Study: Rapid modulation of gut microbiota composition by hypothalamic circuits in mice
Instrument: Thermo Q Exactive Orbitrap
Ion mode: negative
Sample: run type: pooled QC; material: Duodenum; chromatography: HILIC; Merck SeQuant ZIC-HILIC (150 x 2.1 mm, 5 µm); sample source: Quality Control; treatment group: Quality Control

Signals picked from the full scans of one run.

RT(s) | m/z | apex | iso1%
687 | 254.982 | 1.2e5 | -
687 | 63.962 | 1.1e5 | -
687 | 136.864 | 1.0e5 | -
687 | 146.940 | 8.0e4 | -
687 | 125.001 | 4.2e4 | -
687 | 162.983 | 4.2e4 | -
690 | 193.036 | 2.7e5 | -
690 | 71.014 | 2.4e5 | -
690 | 142.052 | 1.0e5 | -
690 | 296.981 | 7.6e4 | -
690 | 96.010 | 7.5e4 | -
690 | 172.099 | 4.1e4 | -
693 | 90.981 | 4.0e5 | -
693 | 168.029 | 3.9e5 | -
696 | 304.003 | 7.0e5 | -
696 | 186.039 | 1.2e5 | -
700 | 792.862 | 5.7e5 | -
700 | 346.056 | 4.0e5 | 13
700 | 102.958 | 3.9e5 | -
700 | 860.850 | 3.5e5 | -
700 | 622.893 | 3.2e5 | -
700 | 414.043 | 2.6e5 | -
700 | 330.963 | 1.9e5 | -
700 | 758.869 | 1.8e5 | -
700 | 91.026 | 1.6e5 | -
700 | 262.976 | 1.5e5 | -
700 | 104.955 | 1.4e5 | -
700 | 534.924 | 1.4e5 | -
700 | 62.241 | 1.4e5 | -
700 | 238.932 | 1.4e5 | -
700 | 306.919 | 1.1e5 | -
700 | 246.960 | 6.3e4 | -
703 | 112.992 | 6.4e5 | -
703 | 455.102 | 5.3e5 | -
703 | 690.881 | 3.2e5 | -
703 | 157.013 | 2.7e5 | -
703 | 127.003 | 2.3e5 | -
703 | 398.951 | 1.8e5 | -
703 | 341.110 | 1.5e5 | -
703 | 602.913 | 1.2e5 | -
703 | 466.938 | 1.2e5 | -
703 | 194.989 | 1.0e5 | -
703 | 79.239 | 8.1e4 | -
703 | 91.991 | 6.3e4 | -
703 | 265.950 | 6.0e4 | -
703 | 91.032 | 3.8e4 | -
706 | 112.994 | 1.4e5 | -
706 | 112.976 | 8.7e4 | -
706 | 333.938 | 6.3e4 | -
709 | 391.016 | 2.2e5 | -
709 | 84.991 | 1.4e5 | -
709 | 112.953 | 1.1e5 | -
709 | 222.984 | 6.1e4 | -
709 | 208.083 | 5.8e4 | -
709 | 201.002 | 5.4e4 | -
709 | 124.042 | 5.2e4 | -
709 | 264.934 | 4.3e4 | -
712 | 68.996 | 3.3e5 | -
712 | 157.038 | 4.8e4 | -
716 | 129.977 | 7.0e5 | -
716 | 74.025 | 3.4e5 | -
719 | 189.089 | 5.8e5 | -
719 | 72.009 | 3.6e4 | -
722 | 113.037 | 5.9e5 | -
722 | 91.028 | 4.0e5 | -
722 | 216.024 | 3.7e5 | -
722 | 114.021 | 1.7e5 | -
722 | 267.021 | 1.5e5 | -
722 | 226.039 | 1.1e5 | -
722 | 182.997 | 1.0e5 | -
722 | 266.088 | 6.3e4 | -
722 | 230.040 | 4.0e4 | -
722 | 78.959 | 4.0e4 | -
725 | 131.036 | 6.5e5 | -
725 | 115.005 | 6.0e5 | -
725 | 68.996 | 4.2e5 | -
725 | 233.014 | 4.1e5 | -
725 | 193.036 | 3.7e5 | -
725 | 185.023 | 3.5e5 | -
725 | 279.233 | 3.4e5 | 21
725 | 212.042 | 3.1e5 | -
725 | 160.045 | 3.0e5 | -
725 | 113.026 | 2.4e5 | -
725 | 375.276 | 2.2e5 | -
725 | 90.998 | 2.0e5 | -
725 | 239.078 | 2.0e5 | -
725 | 401.291 | 1.9e5 | -
725 | 303.233 | 1.9e5 | -
725 | 299.005 | 1.6e5 | -
725 | 91.016 | 1.4e5 | -
725 | 281.248 | 1.2e5 | -
725 | 325.239 | 1.1e5 | -
725 | 155.000 | 1.1e5 | -
725 | 283.078 | 1.1e5 | -
725 | 172.099 | 1.0e5 | -
725 | 423.275 | 9.5e4 | -
725 | 116.073 | 8.5e4 | -
725 | 228.983 | 7.8e4 | -
725 | 120.014 | 6.8e4 | -
725 | 160.063 | 6.3e4 | -
725 | 514.283 | 4.8e4 | -
725 | 144.047 | 4.7e4 | -
725 | 295.228 | 4.5e4 | -
725 | 129.032 | 3.2e4 | -
728 | 200.018 | 2.1e5 | -
728 | 222.000 | 1.7e5 | -
728 | 119.036 | 1.3e5 | -
728 | 217.008 | 1.3e5 | -
728 | 505.225 | 1.0e5 | -
728 | 135.972 | 7.7e4 | -
728 | 306.981 | 5.7e4 | -
728 | 327.233 | 5.7e4 | -
728 | 125.037 | 5.3e4 | -
728 | 91.021 | 4.9e4 | -
728 | 263.038 | 4.6e4 | -
728 | 308.099 | 3.8e4 | -
728 | 191.020 | 2.3e4 | -
732 | 289.987 | 7.4e4 | -
732 | 99.009 | 6.5e4 | -
732 | 126.906 | 6.2e4 | -
732 | 333.059 | 4.1e4 | -
732 | 138.032 | 3.4e4 | -
732 | 166.016 | 3.0e4 | -
735 | 218.964 | 4.1e5 | -
735 | 172.959 | 3.7e5 | -
735 | 142.983 | 1.8e5 | -
735 | 174.003 | 1.3e5 | -
735 | 347.157 | 7.7e4 | -
735 | 229.012 | 5.7e4 | -
735 | 262.989 | 5.6e4 | -
735 | 154.948 | 4.3e4 | -
735 | 183.005 | 4.1e4 | -
735 | 82.947 | 3.6e4 | -
735 | 220.961 | 3.4e4 | -
738 | 68.996 | 4.3e5 | -
738 | 90.982 | 3.5e5 | -
738 | 91.029 | 3.2e5 | -
738 | 216.099 | 2.3e5 | -
738 | 316.948 | 1.5e5 | -
738 | 197.964 | 8.9e4 | -
738 | 219.963 | 4.7e4 | -
738 | 205.036 | 3.8e4 | -
738 | 125.026 | 3.6e4 | -
738 | 165.076 | 3.1e4 | -
738 | 194.083 | 2.6e4 | -
741 | 242.052 | 6.4e5 | -
741 | 215.033 | 3.0e5 | -
741 | 202.084 | 2.6e5 | -
741 | 317.147 | 2.5e5 | -
741 | 247.093 | 1.2e5 | -
741 | 229.004 | 9.4e4 | -
741 | 187.099 | 8.7e4 | -
741 | 347.040 | 7.7e4 | -
741 | 158.083 | 6.2e4 | -
741 | 159.067 | 5.5e4 | -
741 | 136.053 | 3.3e4 | -
741 | 278.930 | 3.1e4 | -
741 | 153.032 | 3.0e4 | -
741 | 85.005 | 2.3e4 | -
745 | 435.119 | 1.5e5 | -
745 | 203.068 | 1.1e5 | -
745 | 96.010 | 8.0e4 | -
745 | 236.953 | 5.8e4 | -
745 | 286.951 | 5.4e4 | -
745 | 313.931 | 5.1e4 | -
745 | 107.995 | 4.8e4 | -
745 | 313.239 | 4.2e4 | -
745 | 82.955 | 4.1e4 | -
745 | 69.009 | 3.8e4 | -
745 | 118.905 | 3.2e4 | -
745 | 191.995 | 2.7e4 | -
748 | 235.954 | 5.8e5 | -
748 | 230.034 | 3.6e5 | -
748 | 208.935 | 2.0e5 | -
748 | 159.973 | 9.3e4 | -
748 | 210.932 | 9.1e4 | -
748 | 119.948 | 7.2e4 | -
748 | 232.925 | 6.1e4 | -
748 | 185.013 | 3.8e4 | -
748 | 168.982 | 3.6e4 | -
748 | 158.047 | 2.8e4 | -
751 | 91.027 | 3.9e5 | -
751 | 124.009 | 7.6e4 | -
751 | 617.156 | 6.1e4 | -
751 | 237.950 | 4.7e4 | -
751 | 226.997 | 4.5e4 | -
754 | 549.166 | 3.9e5 | -
754 | 86.000 | 3.3e5 | -
754 | 235.926 | 2.8e5 | -
754 | 300.049 | 1.9e5 | -
754 | 304.115 | 5.5e4 | -
754 | 267.953 | 5.2e4 | -
754 | 226.065 | 4.4e4 | -
754 | 90.976 | 3.9e4 | -
754 | 453.286 | 3.3e4 | -
757 | 140.987 | 5.3e5 | -
757 | 68.996 | 4.2e5 | -
757 | 169.052 | 9.5e4 | -
757 | 174.100 | 4.2e4 | -
757 | 155.047 | 3.4e4 | -
